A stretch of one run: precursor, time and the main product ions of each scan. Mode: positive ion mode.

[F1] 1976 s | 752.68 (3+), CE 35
[
1034.73, 32
1026.30, 31
1017.29, 10
970.67, 100
961.85, 19
913.78, 55
870.03, 27
861.18, 10
805.45, 32
741.03, 54
735.22, 40
734.44, 14
732.22, 70
726.55, 13
690.24, 33
684.19, 74
682.35, 11
678.35, 13
]

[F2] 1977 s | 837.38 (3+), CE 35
[
1268.45, 22
1242.71, 24
1224.52, 28
1154.25, 72
1113.50, 21
1026.44, 44
1003.08, 47
897.37, 46
819.66, 100
818.65, 66
815.83, 33
807.34, 34
806.18, 34
805.42, 49
798.41, 21
782.46, 22
742.87, 27
506.37, 23
]

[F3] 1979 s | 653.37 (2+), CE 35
[
1020.64, 30
908.59, 26
907.50, 50
862.50, 28
780.48, 40
779.42, 100
664.47, 53
644.48, 30
643.67, 55
635.50, 23
623.31, 22
622.39, 44
604.13, 36
566.58, 26
525.26, 25
478.31, 21
397.21, 29
284.16, 32
]

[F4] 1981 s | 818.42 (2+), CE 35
[
1344.85, 33
1186.72, 22
1106.58, 7
1073.69, 84
961.66, 7
960.59, 100
873.51, 27
858.49, 9
800.88, 45
799.50, 8
760.46, 55
745.61, 11
727.27, 11
658.44, 19
645.43, 17
545.25, 13
530.36, 16
292.15, 7
]

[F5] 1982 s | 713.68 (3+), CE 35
[
1241.62, 19
971.27, 53
947.55, 29
940.39, 14
906.71, 40
857.23, 95
835.10, 60
834.46, 100
825.38, 16
806.62, 18
697.22, 27
696.25, 54
695.29, 29
680.27, 47
627.60, 15
473.27, 17
472.26, 89
246.18, 16
]

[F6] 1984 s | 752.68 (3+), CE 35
[
1034.81, 38
1026.26, 49
970.80, 100
962.18, 16
913.82, 58
870.21, 37
805.56, 37
744.08, 12
741.07, 77
735.61, 29
734.73, 66
732.27, 77
726.51, 12
725.64, 13
719.26, 14
690.26, 30
684.32, 82
678.53, 18
]

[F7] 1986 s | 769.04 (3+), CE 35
[
1066.24, 23
1040.67, 29
1029.21, 83
971.95, 25
915.18, 29
877.55, 51
841.63, 37
798.60, 22
760.12, 34
759.18, 100
752.31, 54
751.39, 85
750.41, 92
747.61, 34
746.63, 33
727.56, 27
692.44, 40
639.90, 48
]

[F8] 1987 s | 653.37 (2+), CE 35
[
1020.64, 31
907.64, 42
862.52, 29
780.55, 41
779.48, 100
665.45, 16
664.42, 34
644.17, 41
643.38, 24
640.32, 23
635.41, 25
623.47, 17
622.49, 36
604.13, 29
525.31, 25
478.34, 20
397.24, 24
284.17, 22
]

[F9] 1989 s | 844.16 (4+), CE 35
[
1037.68, 100
1036.98, 5
1031.72, 8
1004.61, 80
998.71, 5
971.55, 62
955.43, 9
954.56, 11
937.88, 45
918.79, 6
905.64, 5
826.44, 9
825.48, 6
795.28, 7
778.55, 7
773.92, 6
745.75, 14
710.20, 5
]

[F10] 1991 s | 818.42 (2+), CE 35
[
1344.72, 34
1186.72, 20
1074.71, 10
1073.67, 83
961.68, 11
960.55, 100
873.48, 28
858.48, 13
801.19, 40
800.42, 47
799.48, 24
760.46, 60
746.05, 10
745.28, 14
676.41, 9
658.32, 23
645.36, 14
530.37, 21
]

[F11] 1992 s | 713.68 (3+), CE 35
[
971.35, 27
948.22, 7
947.53, 14
906.81, 21
857.18, 44
834.68, 100
825.78, 10
806.61, 12
697.42, 10
696.39, 19
695.38, 17
683.35, 7
680.23, 37
677.00, 8
627.57, 7
473.35, 7
472.31, 52
246.16, 9
]

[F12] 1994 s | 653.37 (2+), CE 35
[
1021.70, 21
1020.71, 33
908.57, 24
907.59, 53
862.54, 27
780.55, 40
779.54, 100
664.39, 54
644.23, 44
643.34, 40
640.31, 28
622.47, 45
603.92, 23
566.68, 21
525.31, 23
478.30, 21
397.21, 29
284.12, 31
]

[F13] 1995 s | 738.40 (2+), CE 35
[
1228.65, 45
1100.65, 41
1086.61, 52
988.54, 27
987.58, 38
970.50, 30
958.53, 38
830.53, 57
729.42, 34
721.53, 41
720.77, 82
716.69, 31
646.35, 29
608.62, 34
588.37, 48
544.07, 28
489.37, 100
376.19, 48
]

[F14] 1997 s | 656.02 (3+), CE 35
[
1036.58, 25
1035.52, 48
931.62, 30
919.84, 20
915.78, 70
915.07, 100
906.44, 41
886.92, 43
837.31, 34
828.76, 19
818.57, 31
801.63, 24
794.47, 27
793.48, 70
690.48, 37
638.51, 22
587.57, 26
551.42, 21
]

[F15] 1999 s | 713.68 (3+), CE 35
[
971.27, 35
947.67, 30
907.28, 13
906.49, 24
857.63, 27
856.99, 38
835.19, 44
834.52, 100
825.55, 14
697.44, 14
696.47, 36
695.53, 26
683.26, 14
680.33, 51
677.17, 15
627.62, 12
472.33, 71
246.27, 11
]

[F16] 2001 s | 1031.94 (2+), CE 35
[
1598.67, 13
1521.81, 24
1451.75, 21
1450.69, 39
1393.77, 13
1292.67, 15
1286.56, 20
1269.50, 13
1268.55, 31
1163.71, 24
1155.40, 14
1014.71, 31
1013.83, 20
890.62, 25
778.51, 22
777.51, 100
690.45, 37
447.29, 19
]

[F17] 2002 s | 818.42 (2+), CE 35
[
1344.75, 35
1186.73, 16
1073.63, 87
960.54, 100
873.59, 35
801.24, 66
800.37, 69
799.38, 39
786.64, 11
760.54, 60
754.59, 14
745.60, 27
727.25, 11
676.44, 11
658.36, 20
645.39, 23
545.24, 12
530.33, 18
]

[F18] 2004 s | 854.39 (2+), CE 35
[
1279.66, 29
1132.60, 100
1045.55, 66
993.43, 16
958.54, 61
901.47, 32
844.74, 32
837.29, 19
836.36, 92
835.33, 20
827.51, 19
823.50, 18
783.00, 15
782.34, 21
726.00, 36
697.44, 66
610.42, 30
558.31, 28
]

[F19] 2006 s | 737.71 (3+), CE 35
[
1091.57, 34
1033.27, 100
1024.54, 42
991.55, 32
989.17, 33
962.21, 32
905.64, 37
905.00, 58
896.77, 43
878.52, 37
848.60, 40
791.51, 46
775.18, 38
766.41, 35
726.48, 72
710.85, 59
663.44, 53
403.29, 50
]

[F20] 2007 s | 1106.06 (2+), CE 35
[
1661.07, 22
1548.83, 53
1547.82, 75
1433.76, 23
1432.77, 63
1420.79, 22
1334.79, 35
1333.80, 76
1221.64, 24
1220.67, 56
1092.74, 28
1091.64, 100
1088.92, 37
991.56, 53
956.78, 52
878.45, 59
779.43, 40
664.46, 31
]

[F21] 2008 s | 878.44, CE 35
[
861.48, 100
860.47, 87
850.48, 55
843.46, 15
833.51, 16
832.58, 6
779.57, 11
765.50, 45
764.90, 12
763.45, 8
761.47, 11
749.51, 6
692.48, 8
666.30, 7
664.35, 11
650.41, 7
579.28, 7
551.30, 12
]

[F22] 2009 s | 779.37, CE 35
[
762.39, 100
761.48, 76
760.64, 14
751.41, 37
744.47, 18
743.49, 7
734.46, 13
733.61, 6
666.36, 30
665.63, 9
664.33, 58
648.44, 7
647.47, 9
646.50, 7
551.29, 27
534.25, 13
480.27, 18
437.27, 8
]

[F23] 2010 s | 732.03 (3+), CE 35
[
1074.67, 23
1024.40, 31
991.61, 29
878.43, 57
840.08, 25
767.10, 34
766.39, 61
722.76, 28
720.41, 21
714.36, 100
713.37, 37
709.50, 21
702.68, 23
701.80, 30
696.38, 27
664.39, 26
663.36, 87
637.78, 19
]

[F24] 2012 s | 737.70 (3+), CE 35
[
1033.66, 79
1032.99, 76
1024.67, 85
997.75, 67
991.58, 43
962.23, 54
904.99, 79
896.42, 55
878.53, 55
848.69, 57
791.55, 65
775.03, 53
766.45, 44
726.51, 73
711.12, 100
663.47, 68
560.95, 54
403.25, 79
]

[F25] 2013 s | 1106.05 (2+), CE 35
[
1808.88, 28
1660.86, 33
1548.85, 55
1547.75, 85
1433.80, 35
1432.72, 56
1334.72, 44
1333.68, 95
1221.68, 24
1220.64, 67
1092.58, 38
1091.52, 100
1088.85, 65
991.57, 55
956.76, 56
878.45, 63
779.40, 46
664.42, 32
]

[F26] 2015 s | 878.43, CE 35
[
861.57, 78
860.71, 100
859.94, 28
850.42, 57
843.44, 17
833.48, 19
832.44, 8
779.42, 14
765.45, 51
764.64, 8
763.50, 9
761.40, 15
749.44, 7
692.43, 8
666.31, 7
664.43, 12
650.47, 8
551.31, 13
]

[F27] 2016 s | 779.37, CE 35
[
762.43, 100
761.48, 73
760.67, 23
751.38, 39
744.45, 18
743.60, 9
734.50, 12
733.74, 8
666.56, 26
665.85, 13
664.43, 54
648.41, 8
647.41, 10
591.26, 6
551.29, 25
534.27, 12
480.24, 17
437.25, 9
]

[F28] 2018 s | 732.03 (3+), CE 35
[
1074.41, 20
991.50, 13
896.60, 15
878.43, 22
766.47, 50
723.54, 12
722.66, 19
720.40, 19
715.41, 29
714.46, 100
713.56, 61
710.80, 12
704.45, 18
701.80, 14
696.43, 13
664.56, 12
663.48, 42
402.28, 12
]

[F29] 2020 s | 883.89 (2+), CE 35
[
1539.73, 6
1348.55, 20
1330.54, 23
1105.53, 8
1087.44, 13
1018.36, 20
1000.43, 50
982.41, 6
975.57, 12
866.21, 41
865.61, 10
862.46, 27
774.26, 7
749.36, 100
731.47, 7
662.47, 24
605.37, 9
419.29, 21
]

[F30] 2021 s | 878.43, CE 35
[
861.57, 97
860.75, 100
860.02, 33
850.44, 74
843.50, 21
842.56, 10
833.50, 19
832.62, 9
779.41, 16
765.40, 68
763.53, 10
761.41, 18
749.46, 8
692.35, 12
664.46, 12
650.41, 8
579.31, 8
551.31, 12
]

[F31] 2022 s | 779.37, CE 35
[
762.47, 100
761.50, 71
760.66, 20
751.39, 36
744.36, 20
743.39, 9
734.49, 15
733.65, 7
666.42, 40
665.60, 7
664.46, 53
648.43, 7
647.35, 11
646.52, 6
551.28, 25
534.32, 10
480.38, 18
437.18, 9
]

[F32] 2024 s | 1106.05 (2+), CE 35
[
1808.91, 33
1774.85, 24
1548.85, 47
1547.83, 64
1433.81, 28
1432.77, 49
1334.66, 35
1333.66, 81
1220.62, 58
1092.62, 32
1091.54, 100
1089.47, 43
1088.52, 84
991.60, 46
956.81, 56
878.51, 58
779.45, 39
664.46, 28
]

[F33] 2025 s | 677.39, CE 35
[
668.46, 20
660.55, 82
659.52, 87
658.60, 27
642.30, 61
530.42, 20
517.23, 31
472.31, 34
446.24, 47
417.27, 100
403.95, 41
401.38, 32
400.33, 33
375.26, 60
333.18, 32
303.24, 39
257.03, 32
232.20, 28
]

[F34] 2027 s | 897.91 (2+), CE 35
[
1348.61, 11
1330.51, 13
1105.35, 8
1087.47, 11
1018.34, 17
1003.61, 10
1001.49, 12
1000.53, 35
887.39, 7
880.68, 22
879.94, 15
778.52, 25
777.47, 100
774.41, 7
691.46, 9
690.46, 37
633.46, 12
447.32, 23
]

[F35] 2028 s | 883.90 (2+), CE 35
[
1348.50, 14
1331.57, 10
1330.59, 25
1087.53, 12
1018.46, 16
1001.49, 16
1000.55, 42
999.93, 10
975.57, 12
866.63, 40
865.93, 34
862.45, 30
777.51, 12
750.46, 25
749.43, 100
662.39, 31
605.35, 9
419.30, 23
]

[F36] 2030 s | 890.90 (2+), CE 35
[
1330.54, 14
1018.41, 14
1001.44, 12
1000.39, 37
877.48, 12
876.58, 24
874.53, 17
873.50, 100
872.52, 61
855.59, 19
777.48, 18
764.51, 20
763.47, 93
690.40, 30
676.46, 27
633.40, 12
447.34, 13
433.19, 19
]

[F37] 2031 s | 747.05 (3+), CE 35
[
1206.92, 12
1107.81, 13
879.72, 16
878.58, 14
738.66, 12
737.95, 33
730.36, 36
729.33, 100
728.44, 41
724.69, 13
716.69, 25
707.44, 10
700.90, 11
659.25, 9
618.29, 13
604.20, 42
545.41, 11
286.22, 11
]

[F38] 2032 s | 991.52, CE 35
[
974.49, 92
973.51, 100
972.39, 17
963.49, 58
956.49, 16
955.45, 9
946.45, 17
945.31, 10
905.27, 10
892.53, 16
887.34, 15
878.57, 57
877.95, 21
876.48, 10
861.52, 10
860.56, 19
664.31, 9
551.38, 10
]

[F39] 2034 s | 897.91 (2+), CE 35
[
1348.54, 11
1330.58, 16
1105.50, 6
1087.42, 10
1018.40, 15
1003.64, 13
1000.45, 43
982.42, 6
880.62, 10
879.99, 23
872.57, 6
871.29, 5
869.43, 5
777.46, 100
774.35, 7
690.50, 36
633.46, 12
447.32, 21
]

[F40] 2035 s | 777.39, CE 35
[
760.48, 73
759.47, 100
747.42, 8
742.38, 18
741.38, 14
733.47, 13
724.52, 5
716.39, 10
715.35, 16
698.51, 6
690.44, 6
633.42, 31
603.34, 5
586.31, 12
585.24, 8
447.27, 26
390.25, 8
276.22, 10
]

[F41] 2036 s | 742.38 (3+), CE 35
[
1120.70, 37
1033.13, 74
1024.68, 44
934.23, 42
904.92, 36
890.63, 39
878.42, 57
805.51, 81
788.49, 48
766.46, 56
730.73, 78
724.44, 54
723.63, 43
721.56, 77
710.89, 100
677.54, 84
530.46, 57
417.28, 48
]

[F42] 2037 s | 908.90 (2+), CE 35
[
1614.85, 14
900.27, 52
895.28, 58
894.26, 28
892.12, 18
891.30, 100
890.31, 65
887.20, 99
886.33, 35
885.20, 18
878.68, 37
877.88, 48
873.30, 15
869.34, 18
865.69, 15
835.45, 14
831.13, 14
799.43, 19
]

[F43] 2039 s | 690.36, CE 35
[
673.42, 76
672.35, 100
655.48, 85
654.60, 21
646.52, 12
637.38, 11
633.43, 9
629.50, 10
628.40, 20
611.41, 10
516.14, 6
499.33, 7
498.26, 9
470.74, 6
447.28, 47
395.28, 5
390.20, 12
276.27, 18
]

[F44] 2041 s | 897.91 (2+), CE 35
[
1348.55, 12
1330.48, 18
1144.48, 5
1105.41, 8
1087.40, 14
1018.42, 17
1003.65, 12
1000.40, 44
982.44, 5
880.66, 6
880.06, 23
872.51, 7
869.39, 7
777.46, 100
774.32, 8
690.45, 39
633.44, 12
447.28, 22
]

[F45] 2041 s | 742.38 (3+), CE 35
[
1120.65, 49
1033.64, 39
1033.01, 43
1024.80, 37
990.82, 58
878.50, 56
848.64, 47
805.57, 75
766.31, 61
731.37, 49
730.72, 48
721.47, 88
711.07, 100
696.50, 54
678.51, 50
677.55, 81
530.42, 57
417.20, 46
]

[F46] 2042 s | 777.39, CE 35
[
760.46, 70
759.44, 100
747.46, 8
742.44, 17
741.42, 16
733.45, 11
716.41, 8
715.47, 13
698.39, 7
690.47, 7
633.51, 33
603.34, 6
586.25, 11
585.38, 8
568.32, 6
447.35, 29
390.31, 9
276.13, 10
]

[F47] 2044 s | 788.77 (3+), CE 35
[
1040.41, 22
1009.47, 12
983.84, 100
933.30, 69
883.17, 36
882.50, 70
862.21, 30
855.53, 17
854.31, 30
819.18, 21
818.55, 64
777.00, 62
733.21, 22
729.33, 12
721.01, 15
642.60, 23
635.11, 14
529.38, 12
]

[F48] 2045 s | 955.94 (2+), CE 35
[
1521.72, 16
1464.57, 25
1450.74, 31
1446.72, 16
1292.69, 18
1221.65, 17
1203.49, 15
1163.58, 33
1134.36, 30
1116.48, 37
1003.48, 22
938.60, 27
937.97, 44
890.53, 31
777.42, 100
690.50, 52
633.46, 15
447.35, 21
]

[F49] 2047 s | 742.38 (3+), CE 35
[
1120.61, 37
1033.82, 47
990.75, 56
896.73, 35
878.54, 50
840.03, 53
805.46, 60
775.09, 38
766.36, 68
731.26, 71
721.50, 100
711.16, 96
696.62, 56
678.48, 46
677.44, 92
617.15, 38
530.32, 46
417.36, 53
]

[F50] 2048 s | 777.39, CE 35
[
760.45, 71
759.49, 100
758.76, 10
747.48, 9
742.40, 17
741.35, 18
733.55, 13
716.52, 9
715.51, 14
690.54, 8
633.37, 35
630.36, 7
603.32, 7
586.26, 16
585.24, 8
447.26, 27
390.25, 8
276.17, 12
]

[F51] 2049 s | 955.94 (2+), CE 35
[
1464.83, 11
1292.82, 15
1163.59, 8
1134.58, 10
1003.52, 8
940.05, 13
938.50, 100
937.57, 30
936.92, 17
933.31, 12
924.58, 9
890.53, 16
869.26, 14
827.52, 9
809.28, 9
791.77, 8
777.58, 23
690.29, 17
]

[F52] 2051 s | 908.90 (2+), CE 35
[
900.69, 22
900.04, 23
895.29, 47
894.12, 34
892.15, 17
891.32, 85
890.39, 58
889.79, 15
887.15, 100
886.03, 19
878.64, 40
877.86, 38
869.32, 19
865.21, 18
799.66, 16
795.49, 13
777.45, 13
665.43, 18
]

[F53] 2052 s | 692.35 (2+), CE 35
[
675.43, 18
674.39, 100
673.45, 93
657.44, 13
656.41, 61
655.55, 9
647.49, 10
630.36, 9
629.33, 10
613.60, 11
578.44, 9
564.40, 15
563.45, 11
546.31, 20
528.18, 9
480.29, 43
448.37, 17
447.33, 12
]

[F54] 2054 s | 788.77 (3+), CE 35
[
1040.42, 28
1018.80, 18
1009.81, 24
983.86, 100
933.28, 78
883.18, 36
882.53, 75
862.00, 21
855.60, 17
854.27, 35
818.75, 97
777.24, 49
776.60, 29
771.39, 44
733.15, 28
720.99, 20
642.47, 29
635.17, 15
]

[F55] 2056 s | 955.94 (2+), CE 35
[
1521.50, 14
1464.57, 25
1292.67, 18
1221.60, 14
1203.54, 14
1134.33, 29
1116.58, 26
938.66, 75
937.73, 100
937.03, 30
933.44, 19
922.02, 18
890.55, 32
869.16, 15
777.46, 77
690.42, 19
601.64, 20
447.35, 21
]

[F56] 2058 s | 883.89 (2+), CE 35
[
1348.47, 21
1330.58, 28
1087.52, 14
1018.53, 20
1000.48, 54
975.72, 14
866.26, 74
865.44, 46
862.55, 32
861.84, 12
777.48, 19
766.49, 19
765.45, 20
749.46, 100
662.40, 35
637.46, 17
605.43, 12
419.24, 25
]

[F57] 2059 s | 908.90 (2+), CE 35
[
901.22, 18
900.58, 33
899.94, 61
895.18, 47
894.25, 36
892.25, 41
891.33, 100
890.37, 68
887.67, 65
886.91, 67
885.82, 20
878.77, 45
877.97, 41
873.43, 22
869.77, 20
865.62, 17
864.74, 17
799.40, 19
]

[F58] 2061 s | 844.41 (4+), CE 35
[
1037.60, 100
1031.68, 7
1004.49, 79
998.47, 7
971.48, 62
954.53, 12
937.87, 37
918.91, 7
834.67, 9
831.47, 6
826.42, 29
825.57, 22
795.19, 8
778.46, 7
773.85, 7
746.13, 7
745.41, 8
710.11, 6
]

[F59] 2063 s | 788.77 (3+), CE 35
[
1040.44, 23
1018.90, 19
1009.88, 18
983.82, 93
933.30, 68
882.81, 100
862.22, 31
855.67, 17
853.91, 26
818.75, 74
777.11, 60
776.47, 12
771.50, 29
770.67, 23
755.62, 16
732.98, 20
720.99, 19
642.52, 27
]

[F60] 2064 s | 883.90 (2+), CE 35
[
1348.53, 17
1331.58, 11
1330.54, 23
1087.49, 11
1018.45, 17
1001.46, 18
1000.44, 44
866.62, 51
865.78, 33
862.58, 25
861.76, 11
777.45, 16
766.66, 18
750.45, 28
749.42, 100
662.43, 29
637.36, 12
419.22, 20
]

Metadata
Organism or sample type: Homo sapiens
Mass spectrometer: Thermo LTQ XL
Preparation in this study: Sweat pooled, frozen, lyophilized; SDS-PAGE in 2 gels (175 ug peptides or 2 ug protein), slices excised, in-gel digested, reversed-phase nanoLC-MS/MS (Easy-Spray PepMap) on LTQ XL.
Treatment: exercise on treadmill
Fraction: gel slice D
Method: gel loaded with 2ug_Protein
Material: sweat
Data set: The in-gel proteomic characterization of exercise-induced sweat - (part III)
